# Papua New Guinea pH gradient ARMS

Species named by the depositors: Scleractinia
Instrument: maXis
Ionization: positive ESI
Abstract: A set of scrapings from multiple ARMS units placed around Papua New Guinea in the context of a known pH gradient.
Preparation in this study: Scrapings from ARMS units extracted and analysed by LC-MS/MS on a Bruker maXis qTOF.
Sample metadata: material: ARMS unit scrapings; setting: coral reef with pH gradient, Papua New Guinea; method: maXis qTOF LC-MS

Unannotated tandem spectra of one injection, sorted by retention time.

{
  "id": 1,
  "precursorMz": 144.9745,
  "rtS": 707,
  "m_z": [103.9370,131.9380,121.9468,105.9371,123.9439,104.9394,83.8684,133.9364,125.0496,105.0127],
  "intensity": [999,442,414,301,194,113,67,62,53,51]
}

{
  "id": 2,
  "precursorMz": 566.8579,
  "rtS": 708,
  "m_z": [226.9125,158.9366,227.9176,564.3367,294.8922,159.9369,362.8622,564.8527,366.8497,532.2665],
  "intensity": [999,482,109,75,35,30,25,25,24,22]
}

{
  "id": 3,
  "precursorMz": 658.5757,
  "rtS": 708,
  "m_z": [226.9088,158.9401,362.8660,338.9231,357.1758,593.2358,336.8731,200.9196,281.8913,315.0796],
  "intensity": [999,885,734,477,462,454,439,416,393,393]
}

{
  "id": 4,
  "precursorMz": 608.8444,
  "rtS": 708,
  "m_z": [607.3232,200.9173,265.9184,200.0241,270.9365,267.9264,226.9140,379.8586,268.0773,311.0130],
  "intensity": [999,771,340,266,217,190,161,136,132,130]
}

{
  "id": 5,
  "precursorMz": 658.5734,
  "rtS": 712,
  "m_z": [226.9528,158.9623,336.9296,410.8502,404.8776,317.1928,472.8943,540.8953,235.0021,217.2059],
  "intensity": [999,549,549,392,379,366,359,359,353,333]
}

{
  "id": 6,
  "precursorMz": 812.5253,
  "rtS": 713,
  "m_z": [150.1285,151.1312,226.9503,135.1038,362.9323,336.9260,404.9204,158.9681,200.9477,498.9077],
  "intensity": [999,129,126,87,81,74,51,42,41,37]
}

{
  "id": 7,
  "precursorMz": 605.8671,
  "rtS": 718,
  "m_z": [200.9537,265.9649,158.9639,226.9518,129.9898,237.1893,336.9167,603.4418,200.0575,430.9133],
  "intensity": [999,751,285,283,159,144,139,135,124,122]
}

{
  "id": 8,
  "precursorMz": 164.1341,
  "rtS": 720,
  "m_z": [134.0966,135.1036,120.0813,136.1071,132.0819,148.1143,149.1196,150.0927,94.0737,121.0891],
  "intensity": [999,930,357,249,211,209,150,140,117,113]
}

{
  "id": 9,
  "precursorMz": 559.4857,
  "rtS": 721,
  "m_z": [226.9509,216.9266,158.9615,226.9757,223.0914,200.9542,353.9015,358.1489,218.9158,285.0055],
  "intensity": [999,724,443,347,335,329,323,311,263,251]
}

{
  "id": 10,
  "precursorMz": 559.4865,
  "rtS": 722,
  "m_z": [226.9529,200.9567,218.9247,459.3650,159.9710,557.3724,217.9431,227.9507,216.9236,295.9406],
  "intensity": [999,948,550,550,500,500,449,449,440,440]
}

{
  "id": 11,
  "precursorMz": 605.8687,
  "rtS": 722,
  "m_z": [265.9619,200.9520,226.9517,158.9649,266.9656,129.9872,107.9676,242.9334,447.8867,336.9369],
  "intensity": [999,944,652,211,193,154,147,147,126,122]
}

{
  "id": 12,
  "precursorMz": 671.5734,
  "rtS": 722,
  "m_z": [226.9516,265.9600,430.9180,362.9224,498.8994,566.8981,158.9637,567.8946,634.8716,227.9559],
  "intensity": [999,351,338,331,190,162,152,152,140,133]
}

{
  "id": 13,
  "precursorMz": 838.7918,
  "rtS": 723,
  "m_z": [226.9514,362.9276,430.9147,294.9365,498.9001,566.8989,431.9183,634.8707,364.9390,703.8764],
  "intensity": [999,961,945,327,300,207,140,125,103,103]
}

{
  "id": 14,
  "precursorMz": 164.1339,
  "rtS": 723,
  "m_z": [135.1042,134.0964,120.0817,149.1193,121.0910,136.1102,106.0673,148.1117,150.0998,117.0577],
  "intensity": [999,724,229,198,144,137,135,131,102,91]
}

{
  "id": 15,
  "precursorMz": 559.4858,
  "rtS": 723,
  "m_z": [226.9492,158.9631,218.9145,200.9527,123.1156,354.8920,175.0323,546.0550,227.9626,285.9336],
  "intensity": [999,848,677,605,486,401,394,388,348,335]
}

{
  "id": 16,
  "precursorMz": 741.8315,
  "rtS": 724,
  "m_z": [226.9485,404.9139,265.9611,670.6046,336.9280,401.9384,362.9229,472.9279,671.6159,200.9505],
  "intensity": [999,516,451,424,416,392,351,315,295,271]
}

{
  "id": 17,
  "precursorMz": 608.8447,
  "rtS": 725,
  "m_z": [336.9258,200.9552,226.9498,265.9664,404.9148,447.8961,242.9238,357.2407,606.3755,405.9155],
  "intensity": [999,357,315,195,191,160,145,131,114,112]
}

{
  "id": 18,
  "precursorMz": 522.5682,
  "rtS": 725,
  "m_z": [226.9465,520.5872,226.2469,316.1425,271.3245,386.2322,520.3674,248.9378,507.2672,158.9681],
  "intensity": [999,697,593,593,500,500,458,448,448,437]
}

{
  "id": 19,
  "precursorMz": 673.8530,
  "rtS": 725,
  "m_z": [226.9514,265.9615,671.6113,336.9253,200.9540,670.6113,362.9267,266.9589,129.9858,671.7062],
  "intensity": [999,886,663,608,508,326,245,240,225,180]
}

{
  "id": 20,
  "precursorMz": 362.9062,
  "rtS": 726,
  "m_z": [158.9632,226.9494,230.0632,90.9763,123.0836,222.1791,157.8558,233.1903,137.0916,240.0570],
  "intensity": [999,411,287,246,218,170,167,147,142,142]
}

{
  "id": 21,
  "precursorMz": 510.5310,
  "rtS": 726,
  "m_z": [254.2822,282.3086,258.2768,226.9475,255.2859,492.5489,286.3120,129.9902,287.3185,191.1148],
  "intensity": [999,970,470,455,455,372,328,318,284,279]
}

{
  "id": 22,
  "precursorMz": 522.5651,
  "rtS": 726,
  "m_z": [226.9483,158.9601,163.0029,272.9231,320.9538,301.2221,362.9392,141.9858,219.9303,252.8750],
  "intensity": [999,699,592,531,495,460,433,424,424,415]
}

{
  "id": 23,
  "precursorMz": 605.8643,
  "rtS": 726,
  "m_z": [200.9519,265.9643,226.9519,158.9616,198.0128,336.9268,200.0593,264.9306,268.9563,361.1670],
  "intensity": [999,913,408,288,202,199,193,193,193,181]
}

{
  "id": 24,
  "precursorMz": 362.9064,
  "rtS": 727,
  "m_z": [158.9632,226.9525,90.9767,230.0573,179.1469,227.9630,229.9707,233.1840,343.1483,232.0548],
  "intensity": [999,511,337,283,255,171,157,157,154,152]
}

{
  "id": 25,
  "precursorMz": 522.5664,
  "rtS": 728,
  "m_z": [385.1530,133.9867,422.1487,159.9756,252.9571,255.1109,386.2356,140.9560,226.9494,270.3055],
  "intensity": [999,983,901,885,868,868,819,786,786,721]
}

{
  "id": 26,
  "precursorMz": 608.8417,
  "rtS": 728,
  "m_z": [226.9486,265.9612,336.9226,404.9124,200.9491,362.9296,407.1669,268.9504,294.9580,201.9499],
  "intensity": [999,859,837,691,664,567,394,335,335,319]
}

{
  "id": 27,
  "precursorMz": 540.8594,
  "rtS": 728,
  "m_z": [200.9528,226.9495,129.9902,265.9566,253.1439,540.8669,474.3707,505.3231,269.9424,201.9584],
  "intensity": [999,516,324,296,202,192,183,168,150,147]
}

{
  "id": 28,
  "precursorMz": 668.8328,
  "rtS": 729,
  "m_z": [362.9242,226.9507,566.8853,430.9166,158.9617,294.9356,650.6374,498.9007,634.8691,363.9277],
  "intensity": [999,893,780,739,380,289,270,267,238,205]
}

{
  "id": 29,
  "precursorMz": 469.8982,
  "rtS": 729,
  "m_z": [129.9879,200.9490,158.9681,226.9492,285.0920,197.9742,246.0787,429.2479,227.9560,411.1883],
  "intensity": [999,357,260,187,181,170,159,141,139,139]
}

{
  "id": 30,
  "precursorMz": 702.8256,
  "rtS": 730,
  "m_z": [226.9508,362.9241,158.9636,294.9383,430.9132,363.9265,498.9027,566.8998,227.9551,364.9297],
  "intensity": [999,221,157,113,102,69,55,32,24,24]
}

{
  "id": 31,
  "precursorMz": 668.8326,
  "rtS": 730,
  "m_z": [226.9496,362.9289,430.9132,498.8956,158.9644,294.9428,634.8515,302.7050,634.8833,566.8812],
  "intensity": [999,561,561,387,285,134,132,127,127,125]
}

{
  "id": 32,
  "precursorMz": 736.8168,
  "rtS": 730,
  "m_z": [226.9511,430.9173,362.9270,566.8763,634.8756,671.6089,498.8984,702.8585,158.9624,464.8776],
  "intensity": [999,734,493,282,275,235,229,186,157,152]
}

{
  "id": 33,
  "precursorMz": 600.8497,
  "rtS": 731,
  "m_z": [226.9508,362.9244,158.9636,430.9136,498.8963,294.9418,566.8879,197.9732,326.8989,397.1848],
  "intensity": [999,351,287,208,163,117,97,94,93,93]
}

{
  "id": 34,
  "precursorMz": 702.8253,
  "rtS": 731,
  "m_z": [226.9509,362.9273,430.9118,158.9653,294.9346,431.9195,227.9530,498.8991,363.9308,566.8848],
  "intensity": [999,265,150,89,77,39,33,31,28,24]
}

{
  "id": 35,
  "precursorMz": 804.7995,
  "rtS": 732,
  "m_z": [226.9492,362.9254,430.9137,634.8832,702.8675,158.9646,498.9025,566.8677,498.9673,566.9017],
  "intensity": [999,932,704,567,304,243,218,211,208,199]
}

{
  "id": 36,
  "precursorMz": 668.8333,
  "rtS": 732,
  "m_z": [226.9506,430.9132,158.9641,362.9261,498.8999,294.9374,566.8908,634.8892,665.5495,596.8696],
  "intensity": [999,818,451,399,334,268,264,193,121,115]
}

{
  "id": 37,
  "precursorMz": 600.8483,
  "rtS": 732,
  "m_z": [226.9515,430.9181,362.9243,158.9640,294.9390,566.8837,498.8969,432.9127,394.8916,543.4240],
  "intensity": [999,374,340,210,150,115,101,97,90,84]
}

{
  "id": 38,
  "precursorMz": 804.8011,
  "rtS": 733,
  "m_z": [226.9494,430.9127,362.9265,158.9618,770.8569,702.8606,294.9409,566.8842,634.8816,431.9221],
  "intensity": [999,834,814,594,508,350,326,292,288,281]
}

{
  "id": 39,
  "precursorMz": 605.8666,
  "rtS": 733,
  "m_z": [200.9520,265.9615,226.9496,158.9626,197.9779,200.0628,227.9559,242.0555,334.9542,603.5447],
  "intensity": [999,927,592,349,317,207,198,142,140,133]
}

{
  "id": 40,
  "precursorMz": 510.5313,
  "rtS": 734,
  "m_z": [254.2868,286.3074,508.5719,492.5493,282.3157,239.9679,255.2903,243.9449,258.2784,270.3134],
  "intensity": [999,908,749,743,621,432,366,347,347,347]
}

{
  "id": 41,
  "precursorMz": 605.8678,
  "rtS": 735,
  "m_z": [226.9497,200.9510,265.9608,197.9742,200.0574,158.9652,129.9877,379.9144,269.1320,515.4117],
  "intensity": [999,936,579,448,392,333,301,281,270,234]
}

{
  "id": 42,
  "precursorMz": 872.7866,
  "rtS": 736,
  "m_z": [226.9514,362.9259,702.8564,430.9174,869.6065,401.9452,566.8837,703.0156,471.9291,801.6042],
  "intensity": [999,467,330,324,154,142,135,131,111,111]
}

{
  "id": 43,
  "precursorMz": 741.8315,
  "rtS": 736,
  "m_z": [265.9613,226.9501,200.9549,336.9232,404.9143,362.9228,158.9613,268.9446,191.1173,648.9180],
  "intensity": [999,970,602,420,391,380,308,265,217,217]
}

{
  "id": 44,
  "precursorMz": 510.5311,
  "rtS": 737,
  "m_z": [254.2800,492.5463,296.3297,508.5569,258.2779,286.3098,493.8425,283.3285,259.2888,129.9868],
  "intensity": [999,707,530,481,439,439,396,390,384,353]
}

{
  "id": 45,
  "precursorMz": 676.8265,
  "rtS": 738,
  "m_z": [226.9505,265.9598,430.9067,362.9237,404.9172,472.8996,336.9287,200.9482,402.9380,242.9282],
  "intensity": [999,741,653,637,600,555,356,300,294,264]
}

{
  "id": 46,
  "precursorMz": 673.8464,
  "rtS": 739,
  "m_z": [226.9523,265.9605,336.9282,200.9535,362.9296,129.9847,268.9346,242.9259,144.9344,159.9682],
  "intensity": [999,909,867,851,403,338,326,309,255,222]
}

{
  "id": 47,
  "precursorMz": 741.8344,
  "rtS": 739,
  "m_z": [226.9514,336.9259,200.9520,401.9378,265.9608,362.9305,333.9435,109.1015,430.9068,469.9231],
  "intensity": [999,999,856,736,666,315,216,213,207,207]
}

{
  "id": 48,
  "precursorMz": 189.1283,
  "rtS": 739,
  "m_z": [134.0956,149.1181,173.1048,158.0934,147.0842,150.1264,173.0551,144.0779,174.1197,135.0902],
  "intensity": [999,358,171,160,158,134,131,126,116,97]
}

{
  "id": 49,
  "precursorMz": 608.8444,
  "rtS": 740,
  "m_z": [200.9517,226.9504,336.9271,404.9196,362.9324,430.9172,265.9615,294.9400,498.9052,242.9207],
  "intensity": [999,787,575,459,434,340,331,315,270,250]
}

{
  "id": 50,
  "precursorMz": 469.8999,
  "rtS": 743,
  "m_z": [129.9868,200.9518,197.9689,90.9774,226.9510,467.2850,132.9109,333.1508,158.9619,301.1394],
  "intensity": [999,355,269,183,168,168,154,148,139,133]
}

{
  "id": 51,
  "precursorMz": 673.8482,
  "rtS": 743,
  "m_z": [265.9636,226.9501,336.9238,200.9521,404.9139,430.9143,401.9398,272.9890,320.8577,362.9305],
  "intensity": [999,450,354,256,196,194,185,146,137,137]
}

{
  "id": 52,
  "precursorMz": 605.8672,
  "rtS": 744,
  "m_z": [226.9502,265.9612,200.9518,158.9656,336.9311,129.9888,268.9562,404.9097,603.4142,197.9703],
  "intensity": [999,830,666,360,245,192,141,129,124,120]
}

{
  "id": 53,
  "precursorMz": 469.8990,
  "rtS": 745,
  "m_z": [129.9876,158.9635,197.9777,243.9391,226.9485,265.9592,402.6942,242.9269,200.9506,355.1448],
  "intensity": [999,253,212,200,168,168,144,136,121,112]
}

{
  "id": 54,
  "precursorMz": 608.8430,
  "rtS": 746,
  "m_z": [336.9210,226.9473,200.9499,158.9602,270.9731,469.9115,265.9536,172.9526,430.9055,406.9755],
  "intensity": [999,498,437,213,190,190,153,151,146,144]
}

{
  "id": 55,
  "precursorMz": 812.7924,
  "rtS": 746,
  "m_z": [150.1252,226.9442,472.9069,404.9036,537.9042,469.9059,540.8856,430.9049,362.9242,265.9660],
  "intensity": [999,623,357,354,341,322,290,260,255,247]
}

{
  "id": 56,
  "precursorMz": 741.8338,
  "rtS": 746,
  "m_z": [226.9453,265.9588,336.9200,200.9502,401.9273,158.9562,404.9063,266.9512,333.9409,362.9154],
  "intensity": [999,669,448,429,393,344,325,281,281,279]
}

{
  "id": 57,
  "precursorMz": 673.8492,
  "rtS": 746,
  "m_z": [200.9464,265.9573,226.9496,158.9593,294.9326,364.9185,635.4623,671.3506,401.9247,242.9235],
  "intensity": [999,624,599,441,146,136,134,131,127,125]
}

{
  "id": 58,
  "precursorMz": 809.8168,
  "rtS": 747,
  "m_z": [226.9378,265.9478,294.9211,150.1182,336.9054,401.9096,404.8937,158.9557,469.8914,362.9095],
  "intensity": [999,498,446,340,338,295,235,225,225,208]
}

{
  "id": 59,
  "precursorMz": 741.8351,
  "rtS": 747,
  "m_z": [226.9413,265.9465,336.9075,333.9372,430.8877,401.9109,447.8705,469.8964,451.1659,362.9023],
  "intensity": [999,817,623,334,292,286,283,277,250,248]
}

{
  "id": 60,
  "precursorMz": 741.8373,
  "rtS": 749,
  "m_z": [226.9323,336.8989,265.9370,200.9317,362.8948,227.9381,469.8717,404.8828,284.9093,685.4078],
  "intensity": [999,950,885,485,469,319,277,234,228,218]
}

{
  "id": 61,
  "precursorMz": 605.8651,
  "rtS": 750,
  "m_z": [265.9276,226.9228,158.9450,294.9080,200.9271,197.9490,129.9718,199.9278,336.8849,227.9309],
  "intensity": [999,873,611,491,468,289,259,219,199,183]
}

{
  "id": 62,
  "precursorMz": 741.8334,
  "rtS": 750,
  "m_z": [265.9291,226.9237,362.8817,336.8826,404.8621,472.8422,294.9013,197.9570,200.9271,158.9428],
  "intensity": [999,638,522,519,470,470,391,361,312,256]
}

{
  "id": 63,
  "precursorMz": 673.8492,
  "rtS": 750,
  "m_z": [226.9221,265.9311,200.9263,336.8859,404.8592,671.5436,150.1054,266.9343,671.5001,139.0197],
  "intensity": [999,702,617,357,291,224,212,207,201,198]
}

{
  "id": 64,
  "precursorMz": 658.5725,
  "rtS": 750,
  "m_z": [226.9211,200.9271,336.8891,591.3160,388.9303,158.9407,317.1072,476.8509,639.7861,656.7240],
  "intensity": [999,368,319,262,237,221,221,221,213,213]
}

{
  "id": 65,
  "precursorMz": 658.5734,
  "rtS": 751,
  "m_z": [226.9159,158.9393,252.9264,473.8489,336.8561,211.0506,272.9485,200.9349,336.8903,319.0159],
  "intensity": [999,742,658,613,545,537,530,522,484,416]
}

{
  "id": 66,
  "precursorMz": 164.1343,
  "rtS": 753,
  "m_z": [135.0780,134.0699,120.0580,149.0885,136.0818,121.0626,147.0714,148.0842,107.0509,150.0995],
  "intensity": [999,806,213,211,200,189,142,121,103,103]
}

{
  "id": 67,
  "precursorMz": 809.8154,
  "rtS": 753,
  "m_z": [226.9070,150.0983,265.9108,362.8573,430.8285,404.8320,401.8659,472.8061,132.9353,402.8508],
  "intensity": [999,728,562,408,391,345,340,234,205,200]
}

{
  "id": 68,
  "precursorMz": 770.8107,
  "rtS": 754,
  "m_z": [226.8993,362.8422,430.8134,227.8976,498.7869,158.9254,294.8690,566.7560,90.9575,363.8424],
  "intensity": [999,636,513,164,121,102,96,71,53,47]
}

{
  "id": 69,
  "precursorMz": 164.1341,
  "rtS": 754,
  "m_z": [135.0716,134.0647,148.0778,149.0845,120.0529,136.0734,119.0432,162.0951,146.0606,106.0386],
  "intensity": [999,824,347,330,271,164,111,111,102,100]
}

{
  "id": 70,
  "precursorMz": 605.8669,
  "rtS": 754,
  "m_z": [200.9047,265.9001,226.8996,158.9276,242.8799,336.8457,514.7649,604.2946,517.3008,294.8901],
  "intensity": [999,774,515,215,212,191,139,137,135,133]
}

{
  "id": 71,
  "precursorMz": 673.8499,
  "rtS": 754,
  "m_z": [265.8996,226.8979,336.8512,200.9028,158.9240,430.8195,266.8999,333.8640,319.1176,301.1525],
  "intensity": [999,856,614,357,350,328,209,189,134,130]
}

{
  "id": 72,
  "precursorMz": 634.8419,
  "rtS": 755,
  "m_z": [226.8905,158.9213,362.8289,430.7975,294.8600,227.8936,431.8034,250.1871,363.8275],
  "intensity": [999,220,114,58,45,40,31,27,22]
}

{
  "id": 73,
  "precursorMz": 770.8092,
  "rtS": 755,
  "m_z": [226.8905,362.8288,430.7977,294.8599,158.9222,498.7692,566.7427,227.8944,567.7360,295.8560],
  "intensity": [999,622,392,113,107,84,84,40,40,35]
}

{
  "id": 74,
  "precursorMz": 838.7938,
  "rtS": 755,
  "m_z": [430.7985,362.8275,226.8904,498.7657,294.8600,158.9229,431.8000,634.7155,566.7352,432.8061],
  "intensity": [999,535,487,305,130,124,111,96,93,66]
}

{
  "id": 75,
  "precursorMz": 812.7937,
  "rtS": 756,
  "m_z": [226.8920,150.0891,469.8087,401.8286,540.7458,430.7955,472.7817,242.8588,605.7448,470.8029],
  "intensity": [999,911,783,472,419,402,402,280,280,277]
}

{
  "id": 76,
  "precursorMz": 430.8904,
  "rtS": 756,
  "m_z": [158.9164,226.8834,90.9501,159.9187,429.1758,104.9784,173.0002,129.9532,249.0791,413.0600],
  "intensity": [999,458,129,104,47,43,43,41,38,33]
}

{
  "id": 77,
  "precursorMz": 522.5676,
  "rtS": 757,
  "m_z": [205.0595,158.9165,162.8927,129.9487,502.1608,250.8376,298.8151,226.8838,394.9036,337.8350],
  "intensity": [999,899,885,871,828,785,757,742,685,614]
}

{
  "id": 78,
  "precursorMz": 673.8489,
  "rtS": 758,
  "m_z": [226.8853,265.8822,200.8909,336.8257,150.0796,362.8138,524.7080,242.8533,498.7509,207.0246],
  "intensity": [999,956,694,383,285,276,225,213,193,187]
}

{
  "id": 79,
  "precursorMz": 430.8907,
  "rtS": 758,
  "m_z": [158.9545,226.9360,90.9739,159.9566,228.9530,362.2204,242.0442,188.1161,153.1067,160.0263],
  "intensity": [999,390,146,84,69,58,52,47,39,38]
}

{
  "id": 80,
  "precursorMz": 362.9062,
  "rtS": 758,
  "m_z": [158.9550,226.9359,242.0329,179.1336,90.9740,227.9393,232.0498,240.0410,159.1072,161.0021],
  "intensity": [999,432,240,225,171,120,116,110,99,99]
}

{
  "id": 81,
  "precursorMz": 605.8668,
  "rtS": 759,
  "m_z": [200.9398,265.9453,226.9350,158.9520,336.9019,129.9787,227.9375,587.4060,197.9639,153.0452],
  "intensity": [999,590,464,221,203,183,172,166,159,139]
}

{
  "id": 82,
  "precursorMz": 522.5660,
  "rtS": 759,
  "m_z": [522.5656,158.9544,226.9300,303.1409,404.9127,316.1250,137.0481,415.0711,202.9401,520.5123],
  "intensity": [999,226,164,159,129,122,118,118,113,113]
}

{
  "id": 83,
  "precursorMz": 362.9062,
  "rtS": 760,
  "m_z": [158.9920,123.1056,230.1091,90.9944,226.9944,179.1788,180.1810,148.1405,242.0971,205.0804],
  "intensity": [999,248,236,182,170,139,130,120,106,86]
}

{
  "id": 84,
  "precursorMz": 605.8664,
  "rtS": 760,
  "m_z": [266.0124,200.9866,226.9949,158.9914,336.9885,242.9733,267.0201,199.0177,160.9969,240.0003],
  "intensity": [999,942,798,582,337,332,171,164,154,151]
}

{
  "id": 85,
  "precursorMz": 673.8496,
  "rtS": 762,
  "m_z": [226.9893,266.0101,200.9860,336.9780,242.9714,158.9882,401.9955,198.0135,362.9867,150.1547],
  "intensity": [999,973,773,456,359,349,239,233,233,223]
}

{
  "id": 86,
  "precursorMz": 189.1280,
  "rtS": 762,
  "m_z": [134.1188,149.1454,108.9269,135.1267,133.0873,121.9797,173.1344,175.1911,144.1073,174.1481],
  "intensity": [999,426,177,171,168,165,156,153,150,144]
}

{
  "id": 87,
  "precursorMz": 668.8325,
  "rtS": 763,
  "m_z": [226.9847,430.9779,498.9736,362.9845,566.9796,158.9866,634.9758,294.9834,431.9814,465.3275],
  "intensity": [999,816,356,339,324,250,199,161,130,109]
}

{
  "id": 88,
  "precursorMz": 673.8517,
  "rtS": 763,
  "m_z": [226.9834,266.0047,200.9843,294.9790,362.9846,336.9788,430.9753,158.9871,364.9883,201.0260],
  "intensity": [999,702,576,256,213,177,177,170,161,156]
}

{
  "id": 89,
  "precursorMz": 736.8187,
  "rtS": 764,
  "m_z": [430.9719,226.9828,498.9727,362.9750,566.9717,158.9882,702.9738,363.9747,294.9776,634.9685],
  "intensity": [999,959,719,693,550,494,360,314,283,227]
}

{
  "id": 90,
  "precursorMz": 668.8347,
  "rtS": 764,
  "m_z": [226.9819,362.9764,498.9669,430.9697,566.9651,634.9545,294.9785,158.9861,363.9811,364.9803],
  "intensity": [999,955,577,519,440,261,256,239,199,133]
}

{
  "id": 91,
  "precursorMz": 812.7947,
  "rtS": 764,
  "m_z": [150.1460,430.9708,362.9662,537.9795,469.9981,605.9843,498.9667,540.9688,226.9841,605.4672],
  "intensity": [999,382,335,247,225,212,197,192,190,152]
}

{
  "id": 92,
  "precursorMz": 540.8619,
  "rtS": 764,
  "m_z": [200.9773,226.9805,158.9870,265.9964,242.9637,310.2133,198.0031,130.0058,201.9830,475.3068],
  "intensity": [999,414,298,263,186,166,156,146,134,117]
}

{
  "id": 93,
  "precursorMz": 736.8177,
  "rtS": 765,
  "m_z": [226.9782,430.9654,362.9675,702.9474,634.9593,158.9831,294.9664,566.9515,336.9676,352.9541],
  "intensity": [999,405,341,221,213,201,146,134,114,103]
}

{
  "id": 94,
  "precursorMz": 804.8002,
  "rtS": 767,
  "m_z": [226.9736,362.9568,430.9540,294.9784,566.9474,498.9554,770.9266,634.9353,432.9621,364.9597],
  "intensity": [999,675,369,289,285,281,242,187,164,125]
}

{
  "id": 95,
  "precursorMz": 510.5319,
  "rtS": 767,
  "m_z": [447.3911,237.0132,254.3039,508.6180,256.2870,218.9379,293.1274,508.3936,249.1916,253.9900],
  "intensity": [999,851,851,797,729,702,702,675,662,662]
}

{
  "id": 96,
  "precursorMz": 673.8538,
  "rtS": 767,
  "m_z": [226.9742,265.9896,200.9737,362.9596,336.9621,197.9971,337.0309,430.9787,366.1558,267.9978],
  "intensity": [999,862,852,579,333,309,277,245,224,217]
}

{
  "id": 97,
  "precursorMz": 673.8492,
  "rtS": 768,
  "m_z": [226.9689,265.9848,200.9692,266.9917,336.9485,227.9733,498.9644,158.9777,294.9578,362.9589],
  "intensity": [999,671,585,219,212,210,201,193,191,169]
}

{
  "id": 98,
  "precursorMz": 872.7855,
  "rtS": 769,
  "m_z": [226.9657,430.9406,362.9502,566.9305,605.9380,634.9300,635.9237,702.9165,294.9557,498.9282],
  "intensity": [999,375,269,220,216,203,184,176,174,170]
}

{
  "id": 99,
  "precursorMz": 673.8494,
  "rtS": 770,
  "m_z": [226.9641,265.9812,200.9634,336.9531,401.9637,129.9931,174.9457,264.9506,266.9830,267.0767],
  "intensity": [999,778,747,409,249,246,179,171,168,157]
}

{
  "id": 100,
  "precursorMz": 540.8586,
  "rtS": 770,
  "m_z": [200.9646,226.9646,158.9729,265.9778,129.9952,135.0108,289.2487,175.9606,242.9379,339.2000],
  "intensity": [999,369,355,253,247,216,207,165,156,153]
}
